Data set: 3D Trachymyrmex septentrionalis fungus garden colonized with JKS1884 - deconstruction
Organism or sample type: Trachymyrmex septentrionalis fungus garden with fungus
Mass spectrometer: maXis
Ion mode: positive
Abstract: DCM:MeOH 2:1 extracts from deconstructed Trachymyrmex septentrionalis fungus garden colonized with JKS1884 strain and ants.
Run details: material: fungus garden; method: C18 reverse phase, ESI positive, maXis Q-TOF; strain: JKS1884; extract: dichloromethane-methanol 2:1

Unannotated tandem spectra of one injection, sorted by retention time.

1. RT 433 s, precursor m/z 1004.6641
467.3239 : 6
758.5135 : 52
759.5179 : 28
760.5294 : 7
944.6461 : 8
1004.6635 : 1000

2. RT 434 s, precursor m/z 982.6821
213.1962 : 73
255.1701 : 213
256.1735 : 31
268.2264 : 34
270.1839 : 47
270.2181 : 136
271.2200 : 31
286.2362 : 39
340.2587 : 300
341.2610 : 68
346.2585 : 145
347.2601 : 32
368.2535 : 1000
369.2569 : 228
370.2573 : 35
439.3261 : 55
459.3428 : 73
467.3217 : 900
468.3256 : 269
469.3288 : 45
516.3647 : 82
517.3674 : 28
524.3435 : 779
525.3463 : 231
526.3477 : 44
637.4289 : 218
638.4319 : 77
736.5345 : 55

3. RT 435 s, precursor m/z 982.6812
118.1234 : 30
213.1963 : 82
255.1705 : 245
256.1678 : 29
268.2298 : 28
270.2185 : 178
340.2583 : 310
341.2607 : 92
346.2593 : 183
367.2694 : 36
368.2530 : 1000
369.2559 : 206
438.3320 : 34
439.3319 : 33
456.3486 : 40
459.3423 : 42
460.3492 : 30
467.3228 : 878
468.3276 : 256
516.3680 : 68
517.3623 : 27
524.3422 : 673
525.3439 : 149
526.3500 : 41
637.4276 : 124
638.4327 : 47
639.4280 : 27
736.5303 : 56

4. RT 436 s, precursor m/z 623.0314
245.9378 : 36
287.9467 : 44
289.9446 : 85
291.9410 : 36
329.9592 : 41
331.9532 : 118
333.9495 : 37
351.9567 : 95
353.9561 : 39
371.9654 : 37
393.9716 : 200
395.9639 : 39
413.9742 : 156
415.9716 : 160
455.9874 : 221
457.9825 : 72
475.9933 : 195
477.9893 : 365
478.9890 : 48
540.0067 : 1000
541.0083 : 145
558.0167 : 375
559.0184 : 47
623.0326 : 985

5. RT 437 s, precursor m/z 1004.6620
137.0957 : 30
163.1120 : 53
193.0819 : 27
195.1021 : 33
217.1042 : 26
227.1276 : 37
235.1320 : 28
243.1755 : 27
263.1896 : 26
281.1357 : 31
317.2065 : 29
353.2000 : 30
369.2089 : 31
392.2062 : 27
419.2455 : 28
445.2463 : 28
465.3043 : 30
473.2151 : 36
481.2870 : 109
482.2985 : 55
503.3034 : 27
515.3342 : 42
545.3845 : 60
557.3459 : 28
758.5139 : 77
759.5350 : 56
1002.6319 : 47
1004.6650 : 1000

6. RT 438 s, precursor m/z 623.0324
125.9912 : 38
247.9329 : 40
289.9434 : 64
290.9258 : 42
291.9381 : 48
311.9471 : 41
331.9538 : 109
351.9609 : 74
353.9571 : 43
371.9658 : 38
391.9763 : 42
393.9711 : 214
413.9745 : 165
415.9721 : 121
455.9876 : 165
457.9825 : 56
475.9921 : 213
477.9898 : 428
478.9866 : 47
540.0065 : 995
541.0090 : 146
558.0168 : 305
623.0319 : 1000

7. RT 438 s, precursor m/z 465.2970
102.0941 : 84
109.1025 : 50
117.0740 : 20
128.1092 : 22
177.1275 : 21
178.0872 : 22
311.2931 : 868
328.3178 : 152
368.3519 : 1000
412.3738 : 35
465.2960 : 703

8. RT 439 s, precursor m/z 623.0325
289.9429 : 71
291.9390 : 39
309.9529 : 36
329.9552 : 38
331.9550 : 102
351.9590 : 105
353.9566 : 54
373.9669 : 42
391.9759 : 37
393.9705 : 244
413.9771 : 141
415.9724 : 124
455.9872 : 196
457.9887 : 65
475.9918 : 188
477.9901 : 372
478.9887 : 55
540.0067 : 916
541.0092 : 106
558.0199 : 318
559.0184 : 41
623.0318 : 1000

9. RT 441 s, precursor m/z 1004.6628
758.5154 : 48
759.5201 : 24
760.5215 : 6
944.6391 : 16
945.6506 : 9
1004.6637 : 1000

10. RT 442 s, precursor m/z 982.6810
213.1955 : 115
255.1710 : 234
256.1708 : 42
270.1827 : 40
270.2168 : 203
286.2388 : 38
340.2583 : 305
341.2598 : 71
346.2596 : 117
347.2602 : 28
368.2538 : 1000
369.2585 : 204
439.3317 : 42
441.3301 : 30
459.3400 : 107
460.3413 : 31
467.3215 : 721
468.3258 : 232
469.3329 : 36
498.3540 : 28
516.3668 : 77
517.3644 : 35
524.3444 : 532
525.3477 : 168
526.3496 : 45
637.4296 : 107
638.4326 : 42
736.5328 : 77

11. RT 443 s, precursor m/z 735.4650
184.0744 : 408
207.0986 : 472
211.0583 : 246
263.1243 : 588
317.2092 : 319
333.2043 : 323
335.1456 : 304
335.2183 : 497
389.2296 : 258
391.2423 : 312
405.2622 : 373
407.2387 : 685
423.2356 : 722
435.2329 : 620
445.2554 : 245
447.2341 : 741
461.2512 : 336
487.2664 : 619
501.2805 : 307
557.3433 : 490
573.3684 : 265
575.3553 : 1000
576.3580 : 266
589.3734 : 358
607.3457 : 541
647.3760 : 634
648.3789 : 295
735.4678 : 266

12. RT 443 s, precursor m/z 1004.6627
97.0676 : 12
137.0991 : 16
159.1196 : 12
195.1008 : 14
207.1007 : 46
247.1311 : 14
277.2127 : 23
278.2272 : 12
333.2121 : 14
335.2193 : 14
351.2399 : 11
375.2931 : 14
391.3032 : 13
392.3078 : 12
393.3135 : 16
409.3063 : 11
421.1991 : 14
481.3001 : 17
506.2001 : 11
573.4091 : 24
577.3846 : 11
677.4401 : 14
758.5154 : 60
759.5159 : 20
760.4930 : 14
944.6548 : 17
945.6349 : 12
1004.6626 : 1000

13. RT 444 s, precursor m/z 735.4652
207.0994 : 224
263.1255 : 258
335.1467 : 213
335.2180 : 147
407.2406 : 144
423.2347 : 241
435.2344 : 207
445.2549 : 272
447.2344 : 1000
448.2364 : 250
451.3174 : 662
452.3210 : 487
461.2510 : 408
462.2528 : 140
463.2654 : 202
487.2670 : 575
501.2817 : 209
557.3441 : 242
573.3407 : 278
575.3546 : 492
576.3591 : 163
589.3713 : 202
607.3433 : 527
608.3487 : 144
613.3703 : 145
647.3758 : 516
648.3795 : 161
735.4650 : 212

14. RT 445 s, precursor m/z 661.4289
195.0991 : 109
207.0993 : 442
221.1162 : 211
233.1149 : 161
247.1294 : 80
261.1434 : 124
263.1241 : 63
279.1210 : 68
305.1335 : 110
317.2079 : 1000
318.2120 : 193
333.2024 : 568
334.2076 : 98
335.2178 : 184
389.2271 : 154
489.3180 : 59
499.3384 : 241
500.3438 : 75
501.3164 : 966
502.3206 : 333
503.3213 : 99
515.3315 : 256
516.3380 : 83
573.3394 : 173
574.3454 : 59
627.4233 : 247
628.4222 : 96
661.4302 : 367

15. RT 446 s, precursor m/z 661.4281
195.0998 : 79
207.0988 : 398
221.1153 : 167
233.1136 : 187
261.1450 : 68
291.1186 : 102
305.1353 : 60
317.2075 : 806
318.2108 : 171
319.1475 : 70
333.2026 : 467
334.2055 : 94
335.2166 : 112
367.2051 : 56
367.2447 : 64
375.2135 : 83
389.2283 : 72
499.3377 : 210
500.3400 : 61
501.3174 : 1000
502.3210 : 304
503.3197 : 65
515.3339 : 228
516.3382 : 91
573.3434 : 130
627.4194 : 170
628.4269 : 82
661.4320 : 262

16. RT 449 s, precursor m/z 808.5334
109.1019 : 80
111.0797 : 55
119.0873 : 49
147.1184 : 60
153.0962 : 56
163.1457 : 53
180.1397 : 53
184.0742 : 1000
185.0804 : 173
205.1199 : 52
245.2323 : 75
257.1922 : 57
261.2227 : 62
263.2349 : 62
278.1089 : 57
306.2796 : 57
313.2712 : 102
345.1644 : 57
487.2682 : 125
491.3691 : 111
505.3933 : 59
519.4153 : 49
552.5309 : 49
587.4616 : 82
599.5049 : 131
600.5037 : 70
614.3896 : 51
621.4652 : 60

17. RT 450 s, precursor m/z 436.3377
95.0827 : 36
109.0958 : 33
123.0818 : 32
126.0540 : 34
147.1187 : 43
149.1302 : 30
151.1113 : 38
161.0927 : 28
161.1343 : 53
176.1458 : 29
183.1140 : 44
189.1646 : 70
191.1799 : 70
201.1670 : 29
215.1466 : 33
216.1248 : 45
217.1799 : 32
218.1586 : 37
219.1350 : 55
228.1232 : 31
262.1792 : 45
269.2549 : 29
280.1944 : 68
305.1269 : 28
311.3081 : 28
376.9814 : 30
420.4628 : 29
436.3380 : 1000

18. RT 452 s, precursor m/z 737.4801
138.0300 : 416
139.0370 : 366
153.0532 : 278
184.0721 : 281
186.0768 : 269
209.1170 : 312
211.0570 : 521
223.1287 : 501
236.1494 : 725
253.1060 : 337
263.1266 : 431
295.1497 : 293
311.1462 : 386
323.1444 : 332
333.2043 : 418
335.1479 : 269
377.1642 : 292
423.2335 : 376
461.2513 : 471
474.3792 : 808
475.2649 : 278
498.3765 : 308
500.3961 : 565
517.3481 : 739
518.3525 : 312
563.3593 : 283
577.3646 : 356
737.4814 : 1000

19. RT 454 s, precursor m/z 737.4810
139.0361 : 305
153.0522 : 275
184.0748 : 326
198.0485 : 257
207.1009 : 446
211.0562 : 459
223.1295 : 773
236.1464 : 339
263.1233 : 283
279.1198 : 275
295.1514 : 328
311.1508 : 279
322.1377 : 441
335.1443 : 439
393.2588 : 251
407.2405 : 312
423.2352 : 654
435.2372 : 510
461.2466 : 474
474.3793 : 618
500.3908 : 438
517.3440 : 372
559.3583 : 241
573.3340 : 407
574.3391 : 265
577.3652 : 348
607.3409 : 310
737.4843 : 1000

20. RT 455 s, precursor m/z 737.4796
153.0522 : 286
207.0987 : 616
211.0592 : 471
223.1303 : 483
253.1052 : 366
263.1258 : 621
322.1384 : 429
323.1453 : 304
333.2025 : 350
335.1467 : 605
349.1596 : 286
389.2309 : 287
405.2213 : 322
405.2638 : 325
407.2399 : 601
421.2546 : 259
423.2329 : 1000
424.2356 : 294
435.2388 : 443
447.2347 : 611
449.2539 : 244
461.2543 : 276
519.2581 : 258
573.3427 : 542
577.3727 : 887
578.3730 : 369
607.3472 : 592
737.4799 : 945

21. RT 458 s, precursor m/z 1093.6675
207.0964 : 62
237.1091 : 67
319.1508 : 67
333.2008 : 115
349.2001 : 74
417.2296 : 65
419.2446 : 88
445.2548 : 61
489.2419 : 83
503.2521 : 66
531.3320 : 70
543.3300 : 76
555.3329 : 93
587.3582 : 72
615.3546 : 69
631.3440 : 64
666.6421 : 73
843.4833 : 63
883.5729 : 67
899.5754 : 62
933.5624 : 91
934.5718 : 61
947.5653 : 64
1005.5751 : 141
1059.6613 : 76
1091.6501 : 131
1091.7107 : 62
1093.6653 : 1000

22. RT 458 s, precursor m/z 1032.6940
758.5135 : 51
759.5197 : 21
1030.6704 : 9
1032.6941 : 1000

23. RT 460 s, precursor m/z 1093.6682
333.2063 : 44
389.2300 : 46
405.2238 : 45
491.2630 : 46
515.2649 : 44
589.3336 : 49
601.3317 : 53
603.3499 : 60
613.3414 : 54
627.3552 : 69
715.4354 : 59
739.4359 : 54
753.4597 : 49
771.4683 : 47
773.4436 : 61
899.5459 : 66
915.5468 : 59
931.5793 : 53
933.5594 : 207
934.5450 : 148
935.5516 : 44
947.5717 : 54
948.5795 : 50
1005.5727 : 89
1059.6571 : 50
1060.6676 : 44
1091.6469 : 50
1093.6680 : 1000

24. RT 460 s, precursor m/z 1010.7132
164.1516 : 64
195.0984 : 72
213.1957 : 292
255.1669 : 299
259.1681 : 77
270.2138 : 186
271.2278 : 142
277.2070 : 82
288.2259 : 96
294.1781 : 67
295.2246 : 81
340.2644 : 383
341.2670 : 153
368.2531 : 1000
369.2517 : 293
374.2926 : 253
439.3314 : 67
467.3227 : 746
468.3262 : 306
469.3622 : 112
487.3730 : 145
524.3424 : 765
525.3450 : 274
544.3885 : 73
637.4335 : 220
638.4240 : 106
736.5278 : 71
736.5616 : 86

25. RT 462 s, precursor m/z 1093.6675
443.2410 : 52
589.3336 : 53
601.3348 : 48
613.3359 : 45
615.3489 : 56
627.3519 : 66
739.4428 : 58
741.4533 : 45
753.4540 : 69
755.4418 : 52
769.4520 : 55
771.4597 : 77
773.4445 : 89
787.4631 : 67
899.5573 : 62
901.5620 : 44
931.5787 : 81
933.5552 : 271
934.5644 : 155
935.5597 : 46
947.5731 : 77
948.5742 : 45
1003.5637 : 66
1005.5767 : 94
1059.6644 : 76
1090.7396 : 50
1091.6509 : 146
1093.6680 : 1000

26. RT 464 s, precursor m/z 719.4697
184.0738 : 222
207.0976 : 159
209.1139 : 199
223.1281 : 147
263.1280 : 263
265.2540 : 240
319.2228 : 231
335.1479 : 149
335.2133 : 179
349.1641 : 154
349.1917 : 147
405.2213 : 165
437.2503 : 179
447.2287 : 173
449.2496 : 156
461.2567 : 199
475.2649 : 150
501.2456 : 197
531.2994 : 305
559.3599 : 323
571.3326 : 145
573.3560 : 191
577.5217 : 1000
578.5175 : 484
589.3358 : 551
590.3386 : 223
631.3755 : 161
719.4769 : 431

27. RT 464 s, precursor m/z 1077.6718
349.2039 : 98
477.2471 : 120
489.2470 : 102
573.2974 : 93
590.3375 : 107
613.3223 : 131
627.3414 : 100
629.3598 : 100
643.3838 : 106
645.3591 : 109
673.3828 : 103
737.4679 : 103
753.4644 : 116
755.4575 : 101
757.4497 : 105
759.4453 : 96
769.4467 : 91
771.4641 : 92
883.5482 : 133
899.5433 : 165
915.5694 : 103
917.5713 : 217
918.5606 : 199
934.5430 : 94
989.5740 : 129
1043.6747 : 114
1075.6564 : 257
1077.6678 : 1000

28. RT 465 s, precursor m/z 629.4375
159.0622 : 20
195.0997 : 50
207.0979 : 44
221.1187 : 20
315.1984 : 20
317.2089 : 171
319.2224 : 24
333.2047 : 40
335.2175 : 1000
336.2231 : 200
337.2256 : 30
457.3293 : 27
489.3216 : 21
541.3505 : 25
627.4327 : 27
629.4405 : 557

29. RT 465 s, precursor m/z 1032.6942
191.1053 : 7
259.1660 : 32
411.3220 : 7
463.2810 : 18
592.6747 : 22
593.6783 : 12
758.5137 : 38
759.5225 : 17
760.5193 : 7
944.6418 : 14
945.6381 : 6
1032.6935 : 1000

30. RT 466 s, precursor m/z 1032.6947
217.1555 : 16
259.1688 : 271
260.1693 : 71
275.1660 : 14
341.1183 : 16
411.3265 : 24
489.2110 : 30
528.2557 : 14
536.6044 : 14
561.2652 : 47
562.2640 : 15
592.6689 : 26
593.6908 : 14
637.2999 : 16
693.3662 : 20
709.3552 : 21
758.5035 : 27
759.5135 : 26
766.4210 : 19
936.5766 : 17
937.5700 : 15
941.5855 : 14
969.5696 : 58
970.5785 : 24
971.5735 : 17
1002.5703 : 55
1003.5876 : 14
1032.6945 : 1000

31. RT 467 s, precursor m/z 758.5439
126.0942 : 39
138.0915 : 134
147.1172 : 34
156.1024 : 41
161.1326 : 34
184.0730 : 1000
193.1935 : 40
235.2057 : 73
252.2311 : 466
253.2362 : 85
254.2377 : 51
257.2258 : 75
273.2223 : 69
274.2531 : 52
275.2368 : 67
278.2493 : 39
290.2498 : 35
291.2392 : 40
292.2599 : 49
308.2575 : 74
360.2898 : 42
372.2860 : 36
390.2995 : 36
526.4628 : 47
560.4641 : 87
575.5107 : 37
671.5211 : 49
673.5341 : 78

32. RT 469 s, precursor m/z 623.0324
287.9482 : 44
289.9410 : 64
291.9369 : 56
331.9533 : 94
333.9484 : 41
351.9601 : 88
373.9649 : 52
393.9696 : 211
413.9746 : 125
415.9720 : 140
455.9875 : 196
457.9828 : 47
475.9928 : 206
477.9891 : 468
478.9932 : 55
540.0050 : 990
541.0081 : 107
558.0150 : 341
559.0192 : 56
620.7088 : 94
623.0317 : 1000

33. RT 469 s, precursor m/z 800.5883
144.1026 : 71
162.1143 : 62
184.0732 : 98
236.1493 : 579
332.1716 : 63
416.2606 : 62
456.3685 : 263
457.3705 : 62
474.3767 : 1000
475.3821 : 311
476.3857 : 67
510.3415 : 161
528.3882 : 106
628.4770 : 257
629.4826 : 103
640.4786 : 250
641.4762 : 91
654.4974 : 138
666.4952 : 124
730.5599 : 132
731.5651 : 121
732.5772 : 363
733.5814 : 208
748.5710 : 450
749.5768 : 402
750.5858 : 127
766.5768 : 140
800.5876 : 66

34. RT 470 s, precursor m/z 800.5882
144.1023 : 75
236.1481 : 423
390.2507 : 55
416.2632 : 101
456.3680 : 151
474.3774 : 1000
475.3807 : 270
510.3396 : 77
528.3892 : 97
628.4772 : 163
629.4800 : 58
638.4992 : 139
640.4785 : 427
641.4802 : 201
654.4926 : 232
655.4973 : 84
656.4747 : 123
666.4932 : 90
667.4922 : 57
730.5607 : 88
731.5654 : 62
732.5756 : 333
733.5834 : 174
748.5721 : 384
749.5769 : 259
750.5824 : 92
766.5818 : 114
800.5865 : 134

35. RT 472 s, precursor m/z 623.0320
269.9336 : 44
274.9325 : 42
287.9472 : 45
289.9413 : 60
292.9241 : 40
329.9555 : 41
331.9536 : 102
351.9610 : 103
353.9531 : 52
373.9663 : 52
391.9721 : 35
393.9705 : 241
413.9735 : 151
415.9712 : 139
455.9857 : 193
457.9815 : 64
475.9921 : 233
477.9902 : 369
478.9886 : 59
540.0052 : 932
541.0069 : 127
558.0154 : 354
559.0256 : 69
620.7068 : 110
623.0324 : 1000

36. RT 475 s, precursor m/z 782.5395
184.0736 : 1000
185.0434 : 158
201.0361 : 741
202.0462 : 130
203.0526 : 479
295.1188 : 74
312.1185 : 220
313.1250 : 296
320.2521 : 414
321.2592 : 104
330.1503 : 127
390.2968 : 422
391.2985 : 90
404.3105 : 283
405.3122 : 58
420.3030 : 63
498.3034 : 70
554.3280 : 195
555.3337 : 71
568.3439 : 86
582.3572 : 212
583.3652 : 174
612.3721 : 218
636.3702 : 142
640.4814 : 97
764.5335 : 134
765.5259 : 60
782.5425 : 623

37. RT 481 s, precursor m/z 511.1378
256.3004 : 35
284.3319 : 22
423.0861 : 680
424.0888 : 159
425.0956 : 49
467.1119 : 599
468.1157 : 163
469.1219 : 32
508.5802 : 1000
509.5840 : 518
511.1368 : 116

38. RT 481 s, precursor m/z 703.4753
184.0735 : 232
207.1007 : 187
209.1165 : 91
211.0588 : 124
223.1281 : 99
263.1258 : 211
303.1550 : 92
335.1481 : 136
335.2184 : 175
391.2128 : 99
391.2443 : 173
418.2648 : 95
445.2560 : 133
446.2649 : 225
447.2621 : 100
463.2653 : 496
464.2657 : 94
475.2651 : 165
487.2657 : 1000
488.2711 : 312
502.3627 : 116
527.2999 : 137
557.3422 : 211
575.3568 : 381
576.3643 : 150
597.3796 : 172
615.3852 : 445
616.3906 : 138

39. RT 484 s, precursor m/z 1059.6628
109.1041 : 207
135.1181 : 213
335.2187 : 392
463.2216 : 224
543.3316 : 196
573.3360 : 195
587.3254 : 204
587.3589 : 216
603.3494 : 254
627.3418 : 196
641.3698 : 204
643.3704 : 219
645.3784 : 231
656.3807 : 212
669.3905 : 223
711.4753 : 218
739.4753 : 246
741.4152 : 204
755.4665 : 200
783.4744 : 278
801.4807 : 279
901.5637 : 219
902.5514 : 200
971.5692 : 333
972.5733 : 313
973.5781 : 376
1057.6490 : 208
1059.6624 : 1000

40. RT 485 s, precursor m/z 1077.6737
405.2354 : 147
417.2191 : 177
429.2215 : 142
449.2399 : 175
463.2506 : 157
491.2639 : 160
503.2606 : 258
505.2718 : 163
587.3473 : 152
589.3260 : 160
590.3484 : 145
601.3474 : 224
605.3500 : 147
615.3395 : 209
616.3507 : 209
645.3547 : 215
688.3818 : 146
713.4409 : 145
715.4229 : 187
733.4508 : 144
743.4276 : 272
799.4534 : 154
817.4617 : 197
905.5685 : 558
906.5632 : 238
917.5826 : 164
1075.6676 : 400
1077.6793 : 1000

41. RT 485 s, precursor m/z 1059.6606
317.2075 : 260
331.1894 : 261
333.2000 : 269
335.2166 : 303
405.2313 : 240
433.2499 : 266
443.2400 : 287
587.3348 : 273
599.3541 : 280
601.3306 : 238
603.3599 : 245
627.3471 : 241
629.3580 : 324
641.3728 : 483
643.3842 : 317
645.3976 : 256
655.3639 : 275
671.4074 : 247
683.4417 : 248
757.4745 : 252
883.5550 : 265
901.5617 : 257
942.6030 : 276
971.5688 : 343
972.5758 : 361
973.5847 : 867
974.5716 : 323
1059.6613 : 1000

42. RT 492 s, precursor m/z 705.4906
138.0293 : 172
139.0379 : 197
184.0745 : 531
198.0519 : 194
209.1122 : 152
211.0577 : 514
223.1300 : 614
239.1255 : 186
267.1192 : 228
281.1356 : 152
295.1532 : 218
311.1452 : 249
323.1463 : 160
335.2179 : 192
351.1783 : 292
362.1705 : 310
375.1762 : 221
391.2431 : 252
403.2431 : 172
433.2573 : 164
445.2560 : 225
446.2591 : 184
463.2666 : 433
475.2674 : 176
504.3759 : 174
599.3865 : 216
617.4028 : 1000
618.4019 : 320

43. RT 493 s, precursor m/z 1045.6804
333.2059 : 77
335.2180 : 82
447.2324 : 66
587.3577 : 70
589.3655 : 64
596.2849 : 62
629.3682 : 74
643.3831 : 80
701.4637 : 74
715.4655 : 90
733.4537 : 66
755.4659 : 92
771.4716 : 65
795.4662 : 71
797.4763 : 85
811.5021 : 81
867.5606 : 62
883.5748 : 89
885.5690 : 182
886.5712 : 103
887.5789 : 65
899.5807 : 62
955.5778 : 68
957.5947 : 439
958.5931 : 258
959.6005 : 76
1043.6617 : 139
1045.6809 : 1000

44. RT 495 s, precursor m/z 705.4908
184.0733 : 278
207.0987 : 363
211.0599 : 147
223.1313 : 167
253.1038 : 126
263.1249 : 400
279.1157 : 98
322.1362 : 156
335.1483 : 228
335.2184 : 275
391.2083 : 112
391.2430 : 201
405.2241 : 144
423.2350 : 546
435.2348 : 409
463.2675 : 371
475.2622 : 140
487.2656 : 1000
488.2677 : 272
557.3436 : 446
558.3463 : 167
559.3580 : 115
575.3551 : 929
576.3587 : 263
577.3682 : 247
599.3962 : 112
617.4031 : 396
618.4058 : 116

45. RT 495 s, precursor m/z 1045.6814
303.2303 : 111
335.2209 : 118
351.2101 : 107
405.2212 : 110
433.2142 : 107
536.6156 : 180
537.3073 : 264
538.3134 : 105
571.3495 : 110
573.3313 : 143
587.3580 : 192
589.3303 : 158
631.3381 : 105
699.4458 : 141
717.4543 : 112
725.4615 : 121
739.4794 : 113
741.4488 : 128
755.4631 : 160
757.4577 : 118
883.5605 : 120
885.5750 : 224
899.6014 : 114
955.5735 : 123
957.5974 : 319
958.6046 : 198
1043.6654 : 443
1045.6780 : 1000

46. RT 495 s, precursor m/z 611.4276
101.0756 : 21
109.1039 : 22
149.1321 : 20
177.1228 : 22
199.1453 : 20
277.2155 : 30
296.3303 : 34
317.2078 : 1000
318.2102 : 288
319.2160 : 41
333.1979 : 25
335.2161 : 35
479.3369 : 43
608.6666 : 253
609.6706 : 84
611.4266 : 431

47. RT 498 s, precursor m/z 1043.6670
179.1442 : 108
319.1523 : 141
333.2003 : 139
461.2512 : 111
603.3508 : 159
641.3525 : 114
643.3474 : 127
643.3835 : 122
697.4452 : 120
699.4401 : 113
715.4431 : 191
723.4519 : 162
725.4622 : 121
729.4564 : 157
737.4629 : 136
755.4692 : 118
785.4697 : 130
795.4704 : 123
867.5608 : 159
873.5648 : 141
883.5586 : 197
885.5784 : 110
897.5668 : 136
915.5407 : 155
955.5799 : 380
956.5748 : 158
957.5978 : 169
1043.6686 : 1000

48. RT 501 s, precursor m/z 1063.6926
333.2015 : 51
405.2251 : 46
419.2383 : 61
447.2350 : 52
531.3268 : 46
571.3318 : 51
585.3342 : 45
587.3568 : 67
589.3349 : 66
603.3471 : 99
715.4429 : 58
729.4555 : 54
731.4628 : 63
741.4656 : 44
741.4894 : 48
743.4749 : 59
749.4604 : 44
773.4454 : 61
899.5579 : 46
901.5941 : 68
903.5833 : 153
904.5938 : 99
917.5991 : 76
933.5567 : 98
975.6003 : 62
1029.6909 : 50
1061.6853 : 94
1063.6906 : 1000

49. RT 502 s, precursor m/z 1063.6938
589.3396 : 72
601.3342 : 70
603.3498 : 75
613.3352 : 78
615.3429 : 67
627.3525 : 75
629.3685 : 72
631.3423 : 62
741.4916 : 71
743.4739 : 77
744.4689 : 62
753.4490 : 65
755.4550 : 81
757.4896 : 94
771.4747 : 65
773.4456 : 169
774.4459 : 85
889.5644 : 67
901.5958 : 108
903.5801 : 230
904.5798 : 145
917.5931 : 104
918.5920 : 65
933.5521 : 212
934.5623 : 103
975.6088 : 93
1061.6694 : 106
1063.6903 : 1000

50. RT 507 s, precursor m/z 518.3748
249.0660 : 68
305.1298 : 335
306.1342 : 66
361.1916 : 1000
362.1953 : 245
363.2009 : 22
417.2536 : 369
418.2566 : 132
473.3165 : 103
474.3212 : 31

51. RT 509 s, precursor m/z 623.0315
289.9438 : 59
329.9576 : 40
331.9530 : 110
351.9590 : 88
393.9718 : 217
395.9633 : 46
413.9769 : 126
415.9735 : 125
455.9860 : 166
457.9817 : 61
475.9932 : 230
477.9879 : 339
478.9841 : 50
540.0064 : 967
541.0096 : 109
558.0174 : 313
620.7070 : 331
623.0327 : 1000
